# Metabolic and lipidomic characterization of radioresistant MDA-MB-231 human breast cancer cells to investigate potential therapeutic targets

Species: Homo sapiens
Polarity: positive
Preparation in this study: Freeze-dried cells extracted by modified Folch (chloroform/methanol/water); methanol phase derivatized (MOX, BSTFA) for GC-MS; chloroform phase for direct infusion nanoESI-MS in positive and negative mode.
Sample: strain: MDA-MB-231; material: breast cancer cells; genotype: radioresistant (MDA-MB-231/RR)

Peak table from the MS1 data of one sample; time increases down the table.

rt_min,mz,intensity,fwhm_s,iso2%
0.52,827.2,2.1e4,1,-
0.52,812.6,2.1e4,7,-
0.52,1014.2,3.2e4,4,-
0.52,592.2,2.4e4,2,-
0.52,813.2,2.2e4,5,-
0.52,987.2,2.1e4,2,-
0.53,734.5,3.8e4,2,-
0.53,815.0,3.4e4,9,-
0.53,1039.2,2.4e4,3,-
0.53,632.8,2.0e4,1,-
0.53,808.6,2.8e4,7,-
0.53,733.2,2.8e4,1,-
0.53,823.4,2.5e4,14,-
0.53,777.8,2.3e4,3,-
0.53,831.0,2.1e4,9,-
0.53,1026.5,1.9e4,6,-
0.53,821.5,2.7e4,3,-
0.53,798.1,2.4e4,1,-
0.53,590.6,2.2e4,8,-
0.53,616.8,1.9e4,8,-
0.53,537.2,1.9e4,6,-
0.53,607.8,3.0e4,1,-
0.53,706.6,2.6e4,6,-
0.53,768.4,2.4e4,7,-
0.53,628.7,2.2e4,14,-
0.53,806.4,2.2e4,1,-
0.53,783.5,1.9e4,7,-
0.53,673.2,1.9e4,1,-
0.53,721.3,3.4e4,3,-
0.53,799.3,3.4e4,3,-
0.53,577.2,2.7e4,1,-
0.53,835.8,2.4e4,6,-
0.53,811.1,2.4e4,4,-
0.53,823.0,2.1e4,2,-
0.54,626.8,3.6e4,7,-
0.54,577.4,3.4e4,3,-
0.54,1168.6,3.1e4,1,-
0.54,615.0,2.9e4,7,-
0.54,579.4,2.6e4,5,-
0.54,1036.6,2.6e4,7,-
0.54,590.5,2.2e4,4,-
0.54,731.4,2.0e4,2,-
0.54,508.6,2.5e4,5,-
0.54,484.9,2.2e4,2,-
0.54,773.1,1.9e4,3,-
0.54,563.6,2.2e4,1,-
0.54,746.5,3.0e4,7,-
0.54,832.7,2.8e4,14,-
0.54,685.0,2.6e4,9,-
0.54,579.7,2.5e4,12,-
0.54,623.0,2.5e4,10,-
0.54,606.6,2.4e4,4,-
0.54,670.7,2.1e4,3,-
0.54,533.1,1.9e4,5,-
0.54,718.5,2.5e4,3,-
0.54,613.1,2.5e4,2,-
0.54,686.3,2.0e4,6,-
0.54,793.1,1.9e4,10,-
0.55,832.4,2.7e4,7,-
0.55,615.0,2.6e4,8,-
0.55,809.6,2.3e4,9,-
0.55,744.5,1.9e4,11,-
0.55,1099.9,1.9e4,1,-
0.55,624.9,3.3e4,10,-
0.55,624.9,3.1e4,3,-
0.55,508.6,2.8e4,9,-
0.55,735.3,2.4e4,3,-
0.55,808.9,2.3e4,4,-
0.55,1014.9,2.2e4,5,-
0.55,1040.1,1.9e4,6,-
0.55,832.1,2.9e4,6,-
0.55,616.1,1.9e4,7,-
0.55,827.7,1.9e4,6,-
0.55,799.8,3.8e4,7,-
0.55,595.8,3.2e4,9,-
0.55,1034.6,2.2e4,18,-
0.55,837.0,1.9e4,4,-
0.56,577.6,2.6e4,7,-
0.56,825.2,2.6e4,2,-
0.56,622.5,2.5e4,6,-
0.56,591.4,2.0e4,10,-
0.56,1013.9,3.8e4,3,-
0.56,832.8,3.3e4,16,-
0.56,733.5,2.8e4,1,-
0.56,834.3,2.7e4,11,-
0.56,684.1,2.6e4,7,-
0.56,703.3,2.5e4,3,-
0.56,799.6,2.5e4,2,-
0.56,628.0,2.1e4,12,-
0.56,1010.1,3.8e4,3,-
0.56,594.0,3.0e4,4,-
0.56,564.5,2.3e4,19,-
0.56,825.7,2.2e4,6,-
0.56,789.6,3.1e4,2,-
0.56,810.5,2.3e4,11,-
0.56,748.4,2.0e4,10,-
0.56,777.1,1.9e4,3,-
0.56,985.5,2.7e4,4,-
0.56,1168.4,2.6e4,9,-
0.56,575.9,2.5e4,6,-
0.56,688.5,2.2e4,5,-
0.56,773.0,2.0e4,14,-
0.57,895.4,2.5e4,1,-
0.57,598.7,1.9e4,6,-
0.57,747.4,1.9e4,4,-
0.57,640.8,2.3e4,14,-
0.57,593.5,3.1e4,7,-
0.57,626.9,3.1e4,11,-
0.57,1037.0,3.0e4,6,-
0.57,798.6,2.7e4,2,-
0.57,624.1,2.2e4,4,-
0.57,734.5,2.8e4,6,-
0.57,790.9,2.3e4,3,-
0.57,632.9,2.2e4,8,-
0.57,1033.3,2.1e4,15,-
0.57,822.8,2.0e4,3,-
0.57,677.0,2.0e4,5,-
0.57,823.2,2.7e4,4,-
0.57,826.2,2.6e4,2,-
0.57,1027.4,2.0e4,2,-
0.58,585.7,3.6e4,2,-
0.58,814.7,3.0e4,3,-
0.58,774.7,2.9e4,8,-
0.58,607.6,2.5e4,4,-
0.58,835.4,2.2e4,3,-
0.58,623.5,2.1e4,5,-
0.58,721.6,2.0e4,3,-
0.58,521.9,2.0e4,2,-
0.58,1044.1,1.9e4,3,-
0.58,797.3,2.5e4,10,-
0.58,522.4,2.3e4,2,-
0.58,763.0,2.0e4,2,-
0.58,778.3,1.9e4,6,-
0.58,522.6,1.9e4,5,-
0.58,798.8,3.6e4,4,-
0.58,532.2,3.2e4,8,-
0.58,834.0,2.8e4,14,-
0.58,792.4,2.1e4,9,-
0.58,600.8,2.0e4,8,-
0.58,733.4,3.1e4,5,-
0.58,816.1,2.9e4,7,-
0.58,821.7,2.4e4,3,-
0.58,830.6,2.3e4,7,-
0.58,825.7,2.1e4,13,-
0.58,564.1,2.0e4,9,-
0.58,504.5,2.0e4,6,-
0.58,575.7,2.1e4,6,-
0.58,769.5,2.0e4,3,-
0.59,576.3,3.6e4,5,-
0.59,759.8,2.8e4,2,-
0.59,824.1,2.3e4,4,-
0.59,1008.5,2.3e4,6,-
0.59,772.6,2.3e4,6,-
0.59,640.7,2.2e4,6,-
0.59,832.9,3.2e4,12,-
0.59,759.1,3.1e4,6,-
0.59,806.4,2.5e4,2,-
0.59,626.3,2.4e4,6,-
0.59,752.4,2.1e4,2,-
0.59,1029.3,2.0e4,2,-
0.59,684.0,2.5e4,5,-
0.59,1169.3,2.2e4,4,-
0.59,639.8,2.1e4,3,-
0.59,616.8,2.0e4,4,-
0.59,732.5,3.9e4,3,-
0.59,595.9,3.0e4,9,-
0.59,758.0,2.9e4,3,-
0.59,797.8,2.6e4,10,-
0.59,776.9,2.4e4,3,-
0.59,687.0,2.4e4,8,-
0.59,795.5,2.1e4,7,-
0.59,718.4,1.9e4,4,-
0.59,761.1,3.4e4,1,-
0.59,615.0,2.9e4,2,-
0.59,584.5,2.5e4,1,-
0.59,827.6,2.3e4,8,-
0.59,811.5,2.1e4,6,-
0.60,799.4,3.2e4,7,-
0.60,823.7,2.4e4,13,-
0.60,748.9,2.1e4,3,-
0.60,580.7,1.8e4,5,-
0.60,587.1,2.0e4,12,-
0.60,1074.3,1.9e4,1,-
0.60,532.1,4.0e4,8,-
0.60,758.5,3.7e4,12,-
0.60,815.1,3.3e4,9,-
0.60,576.8,3.1e4,5,-
0.60,687.4,2.8e4,5,-
0.60,607.1,2.6e4,6,-
0.60,774.2,2.4e4,4,-
0.60,831.7,2.3e4,4,-
0.60,563.1,3.3e4,13,-
0.60,611.5,3.0e4,9,-
0.60,784.5,3.0e4,10,-
0.60,706.5,2.5e4,4,-
0.60,763.3,2.0e4,6,-
0.60,766.3,1.9e4,4,-
0.60,774.8,3.2e4,7,-
0.60,827.0,2.1e4,4,-
0.60,960.3,2.1e4,2,-
